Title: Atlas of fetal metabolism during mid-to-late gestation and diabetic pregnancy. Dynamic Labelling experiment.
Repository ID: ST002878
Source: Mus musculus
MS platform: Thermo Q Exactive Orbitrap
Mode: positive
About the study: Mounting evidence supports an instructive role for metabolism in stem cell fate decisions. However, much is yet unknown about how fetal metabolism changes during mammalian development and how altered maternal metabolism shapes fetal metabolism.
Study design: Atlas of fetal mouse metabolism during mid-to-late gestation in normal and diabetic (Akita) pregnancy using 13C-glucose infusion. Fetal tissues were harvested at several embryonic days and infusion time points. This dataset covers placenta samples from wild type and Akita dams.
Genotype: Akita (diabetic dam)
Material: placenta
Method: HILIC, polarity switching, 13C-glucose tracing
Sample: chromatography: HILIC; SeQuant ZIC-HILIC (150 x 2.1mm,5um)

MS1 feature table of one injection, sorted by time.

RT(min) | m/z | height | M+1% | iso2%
21.45 | 162.0448 | 1.3e4 | - | -
21.45 | 212.1143 | 6.8e3 | - | -
21.45 | 450.0086 | 5.7e3 | - | -
21.45 | 332.1839 | 4.2e3 | - | -
21.45 | 216.0944 | 3.4e3 | - | -
21.45 | 209.1535 | 3.3e3 | - | -
21.45 | 256.1646 | 2.9e3 | - | -
21.45 | 410.0164 | 2.9e3 | - | -
21.45 | 194.1364 | 2.8e3 | - | -
21.45 | 279.0999 | 2.3e3 | - | -
21.50 | 300.9214 | 7.6e3 | - | -
21.50 | 254.0625 | 6.0e3 | - | -
21.50 | 471.8812 | 3.9e3 | - | -
21.50 | 218.9357 | 3.5e3 | - | -
21.50 | 187.0960 | 3.4e3 | - | -
21.50 | 222.9624 | 3.1e3 | - | -
21.50 | 131.0812 | 2.7e3 | - | -
21.50 | 285.1797 | 2.3e3 | - | -
21.56 | 78.0134 | 1.0e4 | - | -
21.56 | 188.0240 | 9.1e3 | - | -
21.56 | 260.9421 | 5.5e3 | - | -
21.56 | 87.0443 | 3.9e3 | - | -
21.56 | 105.0699 | 3.6e3 | - | -
21.56 | 224.1268 | 3.0e3 | - | -
21.56 | 172.1689 | 2.9e3 | - | -
21.62 | 212.0837 | 5.0e4 | - | -
21.62 | 179.9898 | 2.1e4 | - | -
21.62 | 276.9399 | 5.4e3 | - | -
21.62 | 203.0521 | 5.0e3 | - | -
21.62 | 80.0249 | 4.7e3 | - | -
21.62 | 368.8935 | 3.4e3 | - | -
21.62 | 118.0684 | 3.4e3 | - | -
21.62 | 663.9646 | 3.2e3 | - | -
21.62 | 255.2305 | 3.2e3 | - | -
21.62 | 234.1841 | 2.6e3 | - | -
21.62 | 181.0855 | 2.5e3 | - | -
21.67 | 274.9430 | 6.5e4 | - | -
21.67 | 196.0799 | 1.6e4 | - | -
21.67 | 212.1111 | 1.1e4 | - | -
21.67 | 143.0699 | 4.2e3 | - | -
21.67 | 262.1426 | 3.7e3 | - | -
21.67 | 253.1786 | 3.0e3 | - | -
21.67 | 250.8909 | 2.9e3 | - | -
21.72 | 212.1028 | 3.8e4 | 9 | -
21.72 | 120.1018 | 2.9e4 | - | -
21.72 | 215.0936 | 2.6e4 | - | -
21.72 | 141.0654 | 5.9e3 | - | -
21.72 | 388.2522 | 3.2e3 | - | -
21.72 | 76.0761 | 2.9e3 | - | -
21.78 | 156.9863 | 1.2e4 | - | -
21.78 | 418.8913 | 3.9e3 | - | -
21.78 | 352.9360 | 3.7e3 | - | -
21.89 | 240.1414 | 1.9e4 | - | -
21.89 | 178.9683 | 6.7e3 | - | -
21.89 | 225.1225 | 4.5e3 | - | -
21.89 | 199.0957 | 3.7e3 | - | -
21.89 | 316.9115 | 3.7e3 | - | -
21.89 | 120.0427 | 3.1e3 | - | -
21.94 | 96.0238 | 1.9e4 | - | -
21.94 | 379.8984 | 3.8e3 | - | -
21.94 | 120.0555 | 3.7e3 | - | -
21.94 | 542.8128 | 3.6e3 | - | -
21.94 | 282.9241 | 3.2e3 | - | -
21.94 | 140.0814 | 2.9e3 | - | -
22.00 | 172.0962 | 1.1e4 | - | -
22.00 | 690.7937 | 8.1e3 | - | -
22.00 | 153.1018 | 4.7e3 | - | -
22.00 | 585.9881 | 4.6e3 | - | -
22.00 | 152.0701 | 3.4e3 | - | -
22.00 | 573.8176 | 3.0e3 | - | -
22.00 | 198.1231 | 2.8e3 | - | -
22.00 | 232.1169 | 2.7e3 | - | -
22.05 | 139.0290 | 1.6e4 | - | -
22.05 | 112.0757 | 7.8e3 | - | -
22.05 | 612.8157 | 6.0e3 | - | -
22.05 | 124.0755 | 4.9e3 | - | -
22.05 | 121.0267 | 4.4e3 | - | -
22.05 | 155.0811 | 4.0e3 | - | -
22.05 | 198.9957 | 4.0e3 | - | -
22.05 | 382.8749 | 3.1e3 | - | -
22.05 | 151.0749 | 3.0e3 | - | -
22.05 | 317.9326 | 2.9e3 | - | -
22.05 | 222.9624 | 2.9e3 | - | -
22.05 | 206.0664 | 2.7e3 | - | -
22.05 | 299.9554 | 2.6e3 | - | -
22.05 | 256.2625 | 2.6e3 | - | -
22.11 | 174.0004 | 7.4e4 | - | -
22.11 | 121.0187 | 4.0e4 | - | -
22.11 | 212.0807 | 2.1e4 | - | -
22.11 | 165.0082 | 7.3e3 | - | -
22.11 | 242.1571 | 6.0e3 | - | -
22.11 | 217.0057 | 5.6e3 | - | -
22.11 | 312.8986 | 5.5e3 | - | -
22.11 | 264.1582 | 4.3e3 | - | -
22.11 | 160.9664 | 4.1e3 | - | -
22.11 | 656.2491 | 3.7e3 | - | -
22.11 | 786.7797 | 3.4e3 | - | -
22.11 | 156.1379 | 3.3e3 | - | -
22.11 | 102.1278 | 3.2e3 | - | -
22.11 | 73.0652 | 3.1e3 | - | -
22.16 | 212.0861 | 4.5e4 | - | -
22.16 | 100.0758 | 4.3e4 | - | -
22.16 | 196.9664 | 2.7e4 | - | -
22.16 | 212.1148 | 6.4e3 | - | -
22.16 | 195.9821 | 4.4e3 | - | -
22.16 | 446.1663 | 3.9e3 | - | -
22.16 | 274.9584 | 3.2e3 | - | -
22.16 | 213.1227 | 3.2e3 | - | -
22.16 | 209.1281 | 3.2e3 | - | -
22.16 | 158.0266 | 2.5e3 | - | -
22.21 | 212.1049 | 4.5e4 | - | -
22.21 | 252.0478 | 1.1e4 | - | -
22.21 | 215.1018 | 5.5e3 | - | -
22.21 | 230.2466 | 3.5e3 | - | -
22.21 | 180.1012 | 3.3e3 | - | -
22.27 | 241.1536 | 4.0e4 | - | -
22.27 | 234.0879 | 4.8e3 | - | -
22.27 | 96.0446 | 4.0e3 | - | -
22.27 | 187.1071 | 3.5e3 | - | -
22.27 | 314.1781 | 3.1e3 | - | -
22.27 | 137.0592 | 3.1e3 | - | -
22.27 | 140.9586 | 2.7e3 | - | -
22.32 | 122.0026 | 8.8e3 | - | -
22.32 | 338.8936 | 8.2e3 | - | -
22.32 | 278.9270 | 7.5e3 | - | -
22.32 | 460.8207 | 6.4e3 | - | -
22.32 | 278.9141 | 4.7e3 | - | -
22.32 | 165.0905 | 4.4e3 | - | -
22.32 | 199.0957 | 3.3e3 | - | -
22.32 | 356.8902 | 3.2e3 | - | -
22.32 | 103.0866 | 2.8e3 | - | -
22.38 | 297.9245 | 5.9e3 | - | -
22.38 | 290.2676 | 2.9e3 | - | -
22.38 | 101.0792 | 2.6e3 | - | -
22.43 | 378.8734 | 1.5e4 | - | -
22.43 | 360.8627 | 1.1e4 | - | -
22.43 | 95.0398 | 5.1e3 | - | -
22.43 | 298.9217 | 4.4e3 | - | -
22.43 | 141.1018 | 4.0e3 | - | -
22.43 | 340.9143 | 3.9e3 | - | -
22.43 | 97.0078 | 3.7e3 | - | -
22.43 | 280.1202 | 3.2e3 | - | -
22.43 | 145.0968 | 2.7e3 | - | -
22.43 | 206.0242 | 2.6e3 | - | -
22.43 | 195.1375 | 2.6e3 | - | -
22.49 | 296.9248 | 5.4e4 | - | -
22.49 | 422.8629 | 1.3e4 | - | -
22.49 | 200.9498 | 8.6e3 | - | -
22.49 | 444.8455 | 7.4e3 | - | -
22.49 | 220.1812 | 6.5e3 | - | -
22.49 | 240.9424 | 5.4e3 | - | -
22.49 | 97.0398 | 4.7e3 | - | -
22.49 | 528.8264 | 4.3e3 | - | -
22.49 | 140.0130 | 3.1e3 | - | -
22.49 | 154.0527 | 2.4e3 | - | -
22.54 | 218.9480 | 4.4e4 | - | -
22.54 | 300.8963 | 1.5e4 | - | -
22.54 | 362.8963 | 1.5e4 | - | -
22.54 | 400.8551 | 1.3e4 | - | -
22.54 | 422.8372 | 6.7e3 | - | -
22.54 | 466.8260 | 6.2e3 | - | -
22.54 | 143.0811 | 5.6e3 | - | -
22.54 | 300.9088 | 4.5e3 | - | -
22.54 | 382.8440 | 4.5e3 | - | -
22.54 | 200.9379 | 4.2e3 | - | -
22.54 | 183.1376 | 3.5e3 | - | -
22.54 | 184.0633 | 3.5e3 | - | -
22.54 | 544.8034 | 3.5e3 | - | -
22.54 | 206.0663 | 3.0e3 | - | -
22.59 | 240.9296 | 1.2e4 | - | -
22.59 | 322.8780 | 9.6e3 | - | -
22.59 | 366.8676 | 7.3e3 | - | -
22.59 | 112.0754 | 6.5e3 | - | -
22.59 | 262.9117 | 5.7e3 | - | -
22.59 | 550.8098 | 5.4e3 | - | -
22.59 | 344.8858 | 5.3e3 | - | -
22.59 | 126.0546 | 4.7e3 | - | -
22.59 | 450.8497 | 3.2e3 | - | -
22.59 | 656.7737 | 3.1e3 | - | -
22.65 | 142.0052 | 1.3e4 | - | -
22.65 | 100.9791 | 8.1e3 | - | -
22.65 | 306.9008 | 6.8e3 | - | -
22.65 | 388.8494 | 6.6e3 | - | -
22.65 | 572.7904 | 5.3e3 | - | -
22.65 | 488.8079 | 5.1e3 | - | -
22.65 | 280.9345 | 4.4e3 | - | -
22.65 | 87.0443 | 4.0e3 | - | -
22.65 | 76.0761 | 2.9e3 | - | -
22.70 | 140.9711 | 7.3e4 | - | -
22.70 | 290.8829 | 6.6e3 | - | -
22.70 | 356.8544 | 5.3e3 | - | -
22.70 | 346.8931 | 4.5e3 | - | -
22.70 | 467.9855 | 4.3e3 | - | -
22.70 | 494.8130 | 4.0e3 | - | -
22.70 | 85.0399 | 2.8e3 | - | -
22.76 | 286.9271 | 1.8e4 | - | -
22.76 | 188.1750 | 1.1e4 | - | -
22.76 | 89.0712 | 7.7e3 | - | -
22.76 | 352.8985 | 7.6e3 | - | -
22.76 | 393.4425 | 5.2e3 | - | -
